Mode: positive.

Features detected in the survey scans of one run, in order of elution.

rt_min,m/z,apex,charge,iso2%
1.46,662.570,1.0e5,-,-
1.46,774.541,9.6e4,-,-
1.49,778.573,5.0e5,1,-
1.49,680.479,4.4e5,1,-
1.49,822.635,4.3e5,1,-
1.49,351.243,4.2e5,3,-
1.49,818.604,3.9e5,1,-
1.49,84.507,3.8e5,-,-
1.49,690.541,3.8e5,1,-
1.49,801.618,3.0e5,1,-
1.49,814.558,2.9e5,1,-
1.49,637.304,2.9e5,-,-
1.49,538.520,2.8e5,1,-
1.49,884.614,2.8e5,-,-
1.49,526.362,2.8e5,2,-
1.49,441.788,2.8e5,2,-
1.49,89.840,2.6e5,-,-
1.49,85.174,2.4e5,-,-
1.49,87.734,2.2e5,-,-
1.49,92.732,2.2e5,-,-
1.49,88.512,2.2e5,-,-
1.49,85.394,2.2e5,-,-
1.49,184.069,2.1e5,-,-
1.49,92.508,2.1e5,-,-
1.49,674.286,2.0e5,-,-
1.49,78.173,1.9e5,-,-
1.49,86.950,1.8e5,-,-
1.49,741.559,1.7e5,-,-
1.49,86.727,1.6e5,-,-
1.49,739.546,1.6e5,-,-
1.49,702.538,1.6e5,-,-
1.49,721.506,1.6e5,-,-
1.49,85.509,1.6e5,-,-
1.49,78.503,1.6e5,-,-
1.49,738.506,1.6e5,1,-
1.49,818.568,1.5e5,-,-
1.49,846.598,1.4e5,-,-
1.49,728.556,1.3e5,-,-
1.49,79.840,1.3e5,-,-
1.49,80.502,1.3e5,-,-
1.49,71.085,1.1e5,-,-
1.49,87.061,1.1e5,-,-
1.49,83.617,1.1e5,-,-
1.49,944.423,1.1e5,-,-
1.49,92.844,1.0e5,-,-
1.49,848.612,1.0e5,-,-
1.49,93.068,9.9e4,-,-
1.49,83.066,9.6e4,-,-
1.49,88.624,9.6e4,-,-
1.49,95.399,9.1e4,-,-
1.49,648.627,8.1e4,-,-
1.51,87.063,4.9e5,-,-
1.51,774.635,4.9e5,-,-
1.51,716.522,4.0e5,1,-
1.51,85.398,3.6e5,-,-
1.51,824.614,3.6e5,1,-
1.51,279.159,3.6e5,-,-
1.51,87.175,3.4e5,-,-
1.51,742.537,3.3e5,1,-
1.51,84.507,3.1e5,-,-
1.51,88.288,3.1e5,-,-
1.51,190.050,3.0e5,-,-
1.51,778.536,2.9e5,1,-
1.51,820.583,2.8e5,1,-
1.51,89.618,2.4e5,-,-
1.51,554.176,2.2e5,1,-
1.51,743.577,2.2e5,-,-
1.51,880.586,2.1e5,-,-
1.51,82.951,1.9e5,-,-
1.51,722.510,1.9e5,1,-
1.51,92.956,1.8e5,-,-
1.51,84.618,1.7e5,-,-
1.51,84.283,1.7e5,-,-
1.51,179.126,1.6e5,-,-
1.51,749.583,1.6e5,-,-
1.51,81.392,1.6e5,-,-
1.51,890.659,1.5e5,-,-
1.51,85.170,1.2e5,-,-
1.51,628.194,1.2e5,-,-
1.51,85.505,1.1e5,-,-
1.51,690.507,1.0e5,-,-
1.51,83.062,9.7e4,-,-
1.51,92.284,9.5e4,-,-
1.51,798.562,9.2e4,-,-
1.51,92.620,9.0e4,-,-
1.51,826.592,8.6e4,-,-
1.51,88.508,8.3e4,-,-
1.51,761.140,7.4e4,-,-
1.54,864.644,2.7e5,1,-
1.54,728.521,2.6e5,-,-
1.54,700.571,2.4e5,-,-
1.54,886.628,1.8e5,-,-
1.54,81.618,1.6e5,-,-
1.54,371.101,1.4e5,-,-
1.54,85.842,1.3e5,-,-
1.54,698.511,1.2e5,-,-
1.54,702.507,1.2e5,-,-
1.54,81.617,1.1e5,-,-
1.54,190.145,1.1e5,-,-
1.54,84.060,1.1e5,-,-
1.54,700.525,9.9e4,-,-
1.54,629.194,9.6e4,-,-
1.54,636.495,9.5e4,-,-
1.54,86.066,9.3e4,-,-
1.54,95.175,8.3e4,-,-
1.56,87.623,4.9e5,-,-
1.56,678.505,4.8e5,-,-
1.56,81.505,4.6e5,-,-
1.56,84.396,4.3e5,-,-
1.56,738.542,3.2e5,-,-
1.56,729.590,2.5e5,-,-
1.56,84.731,2.4e5,-,-
1.56,882.600,2.1e5,1,-
1.56,86.727,1.7e5,-,-
1.56,81.170,1.7e5,-,-
1.56,406.785,1.6e5,-,-
1.56,842.660,1.5e5,-,-
1.56,90.290,1.4e5,-,-
1.56,885.618,1.4e5,-,-
1.56,88.064,1.3e5,-,-
1.56,714.542,1.3e5,-,-
1.56,380.330,1.2e5,-,-
1.56,847.601,1.2e5,-,-
1.56,688.525,1.2e5,-,-
1.56,121.028,1.0e5,-,-
1.56,82.731,1.0e5,-,-
1.56,82.727,9.7e4,-,-
1.56,90.288,9.0e4,-,-
1.56,78.615,8.8e4,-,-
1.56,392.254,8.8e4,-,-
1.56,818.637,8.7e4,-,-
1.56,824.579,8.1e4,-,-
1.56,759.221,7.1e4,-,-
1.59,742.573,4.1e5,-,-
1.59,125.000,3.5e5,-,-
1.59,776.579,3.3e5,1,-
1.59,823.603,3.1e5,-,-
1.59,764.557,2.9e5,1,-
1.59,731.605,2.9e5,-,-
1.59,712.526,2.8e5,-,-
1.59,740.557,2.7e5,-,-
1.59,87.734,2.5e5,-,-
1.59,776.609,2.4e5,-,-
1.59,78.285,2.2e5,-,-
1.59,78.503,2.1e5,-,-
1.59,82.955,1.9e5,-,-
1.59,692.521,1.7e5,1,-
1.59,828.552,1.7e5,-,-
1.59,825.655,1.7e5,-,-
1.59,327.008,1.7e5,-,-
1.59,79.840,1.6e5,-,-
1.59,878.568,1.5e5,-,-
1.59,167.034,1.5e5,-,-
1.59,352.321,1.4e5,-,-
1.59,185.077,1.4e5,-,-
1.59,881.589,1.3e5,-,-
1.59,702.212,1.2e5,-,-
1.59,710.511,1.1e5,-,-
1.59,756.585,1.1e5,-,-
1.59,722.595,1.0e5,-,-
1.59,78.279,9.2e4,-,-
1.59,79.952,8.6e4,-,-
1.59,123.100,8.6e4,-,-
1.59,696.494,8.0e4,-,-
1.59,413.266,7.7e4,-,-
1.61,300.198,2.5e5,-,-
1.61,466.175,2.0e5,-,-
1.61,300.700,1.6e5,-,-
1.61,664.527,1.3e5,-,-
1.61,460.203,1.0e5,-,-
1.64,362.759,2.7e5,2,-
1.64,485.358,2.7e5,-,-
1.64,275.112,1.2e5,-,-
1.64,265.196,1.1e5,-,-
1.64,81.729,8.0e4,-,-
1.64,209.154,6.2e4,-,-
1.66,191.128,2.5e5,-,-
1.66,824.650,2.4e5,-,-
1.66,530.288,2.2e5,-,-
1.66,785.650,1.8e5,-,-
1.66,520.509,1.5e5,-,-
1.66,85.174,1.4e5,-,-
1.66,453.369,1.3e5,-,-
1.66,387.193,1.2e5,-,-
1.66,293.196,1.0e5,-,-
1.66,369.351,1.0e5,-,-
1.66,737.580,9.2e4,-,-
1.69,78.174,4.8e5,-,-
1.69,399.250,2.6e5,-,-
1.69,85.394,1.5e5,-,-
1.69,572.335,1.3e5,-,-
1.69,312.326,1.3e5,-,-
1.69,101.060,1.2e5,-,-
1.69,123.092,7.3e4,-,-
1.69,709.546,7.2e4,-,-
1.69,149.060,6.3e4,-,-
1.69,77.950,6.3e4,-,-
1.71,329.004,2.0e5,-,-
1.71,415.211,1.6e5,-,-
1.71,679.509,1.5e5,-,-
1.71,163.075,1.3e5,-,-
1.71,889.574,8.4e4,-,-
1.71,75.055,8.2e4,-,-
1.74,522.356,4.9e5,1,-
1.74,702.564,4.7e5,-,-
1.74,689.557,3.2e5,-,-
1.74,811.667,2.7e5,-,-
1.74,775.639,2.3e5,-,-
1.74,242.175,1.4e5,-,-
1.74,729.525,1.3e5,-,-
1.74,508.376,1.1e5,-,-
1.74,297.217,9.7e4,-,-
1.74,433.331,7.9e4,-,-
1.76,544.340,2.1e5,-,-
1.76,85.394,1.4e5,-,-
1.76,147.092,1.2e5,-,-
1.76,358.368,1.1e5,-,-
1.76,194.118,9.5e4,-,-
1.76,239.128,8.7e4,-,-
1.79,717.590,1.9e5,-,-
1.79,78.503,1.3e5,-,-
1.79,803.633,8.4e4,-,-
1.79,175.123,6.9e4,-,-
1.82,352.132,2.0e5,-,-
1.82,82.955,1.2e5,-,-
1.82,192.138,1.2e5,-,-
1.82,546.356,1.2e5,-,-
1.82,817.648,7.7e4,-,-
1.84,814.685,3.0e5,-,-
1.84,888.644,7.4e4,-,-
1.84,816.701,7.3e4,-,-
1.87,432.238,1.1e5,-,-
1.87,123.080,8.1e4,-,-
1.87,399.358,8.1e4,-,-
1.87,806.603,6.7e4,-,-
1.89,251.185,3.0e5,-,-
1.89,85.398,1.7e5,-,-
1.89,787.664,1.6e5,-,-
1.89,79.840,8.9e4,-,-
1.89,605.550,7.3e4,-,-
1.89,826.629,7.1e4,-,-
1.89,371.315,6.4e4,-,-
1.92,815.694,2.1e5,-,-
1.92,85.394,1.6e5,-,-
1.92,82.951,1.4e5,-,-
1.92,309.227,1.1e5,-,-
1.92,85.174,9.2e4,-,-
1.92,648.628,7.9e4,-,-
1.92,881.588,7.8e4,-,-
1.92,818.638,7.5e4,-,-
1.92,482.360,7.2e4,-,-
1.92,886.629,6.7e4,-,-
1.92,311.232,5.9e4,-,-
1.94,280.136,1.8e5,-,-
1.94,207.159,8.5e4,-,-
1.97,296.131,2.4e5,-,-
1.97,825.656,7.5e4,-,-
1.97,473.264,6.1e4,-,-
1.99,217.107,1.2e5,-,-
1.99,221.065,1.0e5,-,-
1.99,230.211,9.7e4,-,-
1.99,272.185,5.0e4,-,-
2.02,577.519,6.0e4,-,-
2.02,240.143,5.7e4,-,-
2.04,393.159,2.4e5,-,-
2.04,163.133,1.3e5,-,-
2.04,85.394,1.0e5,-,-
2.04,254.211,7.9e4,-,-
2.04,300.289,6.7e4,-,-
2.04,476.306,6.6e4,-,-
2.04,510.356,6.3e4,-,-
2.04,286.249,6.2e4,-,-
2.04,125.090,6.0e4,-,-
2.04,520.336,5.2e4,-,-
2.07,91.054,8.2e4,-,-
2.07,193.159,6.9e4,-,-
2.07,285.094,6.1e4,-,-
2.07,725.557,5.7e4,-,-
2.07,193.134,5.5e4,-,-
2.09,214.180,1.0e5,-,-
2.09,269.186,7.7e4,-,-
2.09,208.170,7.2e4,-,-
2.12,357.087,1.6e5,-,-
2.12,198.185,1.4e5,-,-
2.12,371.326,1.3e5,-,-
2.12,178.159,1.1e5,-,-
2.12,216.196,9.9e4,-,-
2.12,312.114,9.3e4,-,-
2.12,180.175,6.8e4,-,-
2.12,239.212,6.5e4,-,-
2.12,200.165,6.0e4,-,-
2.12,175.123,5.2e4,-,-
2.14,122.096,5.1e5,-,-
2.14,193.144,1.4e5,-,-
2.14,238.092,1.4e5,-,-
2.14,237.169,1.3e5,-,-
2.14,344.227,1.3e5,-,-
2.14,484.147,1.2e5,-,-
2.14,309.126,1.0e5,-,-
2.14,240.232,1.0e5,-,-
2.14,225.196,9.7e4,-,-
2.14,517.169,7.6e4,-,-
2.14,155.107,7.5e4,-,-
2.14,247.088,7.3e4,-,-
2.14,776.552,7.3e4,-,-
2.14,231.124,6.5e4,-,-
2.14,972.732,6.4e4,-,-
2.14,841.646,5.6e4,-,-
2.14,690.505,5.1e4,-,-
2.17,221.170,1.8e5,-,-
2.17,302.243,1.3e5,-,-
2.17,388.254,1.0e5,-,-
2.17,432.280,8.1e4,-,-
2.17,148.061,7.8e4,-,-
2.17,420.318,6.3e4,-,-
2.17,156.138,5.8e4,-,-
2.17,383.217,5.2e4,-,-
2.17,257.113,5.0e4,-,-
2.19,251.175,3.4e5,-,-
2.19,212.165,2.4e5,-,-
2.19,230.175,1.3e5,-,-
2.22,310.249,4.8e5,1,-
2.22,500.142,2.9e5,-,-
2.22,499.146,7.9e4,-,-
2.24,218.066,2.5e5,-,-
2.24,180.102,1.0e5,-,-
2.24,228.123,6.8e4,-,-
2.27,302.196,1.9e5,-,-
2.27,252.179,6.1e4,-,-
2.27,237.160,6.1e4,-,-
2.27,505.097,5.5e4,-,-
2.30,457.147,5.0e5,1,-
2.30,239.149,4.8e5,-,-
2.30,244.081,2.4e5,-,-
2.30,192.160,2.3e5,-,-
2.30,428.084,2.1e5,-,-
2.30,183.076,1.5e5,-,-
2.30,539.200,1.3e5,-,-
2.30,198.149,1.2e5,-,-
2.30,461.050,1.1e5,-,-
2.30,445.055,8.4e4,-,-
2.30,510.162,8.2e4,-,-
2.30,213.160,8.2e4,-,-
2.30,526.158,7.6e4,-,-
2.30,481.147,7.6e4,-,-
2.30,464.156,6.0e4,-,-
2.30,296.233,4.4e4,-,-
2.30,241.191,4.3e4,-,-
2.30,258.170,4.3e4,-,-
2.32,523.206,2.9e5,1,-
2.32,185.056,2.3e5,-,-
2.32,465.152,2.0e5,-,-
2.32,256.175,1.7e5,-,-
2.32,444.079,1.6e5,-,-
2.32,456.151,1.4e5,-,-
2.32,400.243,1.4e5,-,-
2.32,197.045,1.1e5,-,-
2.32,215.055,1.0e5,-,-
2.32,467.058,9.8e4,-,-
2.32,276.071,8.8e4,-,-
2.32,196.097,8.4e4,-,-
2.32,543.184,7.8e4,-,-
2.32,522.210,6.3e4,-,-
2.32,216.159,6.2e4,-,-
2.32,467.038,5.8e4,-,-
2.32,483.032,5.6e4,-,-
2.35,254.087,2.8e5,-,-
2.35,451.063,1.5e5,-,-
2.35,183.149,8.0e4,-,-
2.35,462.103,7.8e4,-,-
2.35,143.034,6.8e4,-,-
2.35,441.332,5.6e4,-,-
2.35,211.144,5.1e4,-,-
2.37,212.149,1.3e5,-,-
2.40,114.091,1.8e5,-,-
2.40,215.066,8.3e4,-,-
2.40,139.123,7.1e4,-,-
2.40,277.199,4.6e4,-,-
2.40,200.055,4.3e4,-,-
2.42,123.040,5.9e4,-,-
2.42,270.108,4.9e4,-,-
2.45,255.061,1.8e5,-,-
2.47,181.026,1.4e5,-,-
2.47,169.134,1.3e5,-,-
2.47,155.045,9.5e4,-,-
2.47,272.087,9.5e4,-,-
2.47,198.087,9.3e4,-,-
2.47,177.112,5.3e4,-,-
2.47,126.074,4.5e4,-,-
2.50,601.237,4.8e5,1,-
2.50,138.091,2.4e5,-,-
2.50,302.098,2.2e5,-,-
2.50,600.241,9.4e4,-,-
2.50,453.124,9.3e4,-,-
2.50,198.053,7.1e4,-,-
2.50,175.071,6.1e4,-,-
2.50,172.097,4.9e4,-,-
2.52,501.161,4.3e5,-,-
2.52,222.053,9.6e4,-,-
2.52,556.167,7.7e4,-,-
